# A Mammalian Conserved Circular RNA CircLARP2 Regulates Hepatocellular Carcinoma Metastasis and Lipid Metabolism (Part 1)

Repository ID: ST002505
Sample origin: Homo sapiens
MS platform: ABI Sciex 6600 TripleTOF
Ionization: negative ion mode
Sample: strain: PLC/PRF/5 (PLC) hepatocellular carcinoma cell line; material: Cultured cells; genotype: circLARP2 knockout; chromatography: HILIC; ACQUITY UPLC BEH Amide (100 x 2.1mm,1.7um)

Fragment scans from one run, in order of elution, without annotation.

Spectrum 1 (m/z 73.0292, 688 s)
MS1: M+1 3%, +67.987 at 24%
ion 41.9979: 36
ion 44.9982: 36
ion 73.0278: 100

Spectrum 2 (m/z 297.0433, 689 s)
ion 59.0136: 45
ion 61.9895: 100
ion 79.9559: 14
ion 92.9245: 22
ion 94.9249: 22
ion 116.0737: 14
ion 132.0447: 55
ion 132.0512: 27
ion 149.0105: 22
ion 183.0112: 27

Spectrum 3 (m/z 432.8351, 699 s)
ion 59.0136: 6
ion 61.9928: 19
ion 119.9475: 8
ion 146.9642: 100
ion 171.1357: 4
ion 204.9261: 2
ion 294.9023: 2
ion 314.8611: 2

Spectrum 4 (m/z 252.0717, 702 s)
ion 41.9968: 8
ion 61.9872: 100
ion 65.9973: 13
ion 79.9558: 68
ion 87.9974: 8
ion 88.0383: 8
ion 92.9298: 13
ion 94.9221: 8
ion 116.9243: 8
ion 119.9505: 13

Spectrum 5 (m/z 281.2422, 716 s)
ion 59.0180: 41
ion 61.9873: 100
ion 79.9547: 16
ion 92.9272: 8
ion 96.9633: 16
ion 116.9276: 13
ion 119.9461: 13
ion 185.1522: 21
ion 196.0022: 13
ion 199.1683: 22
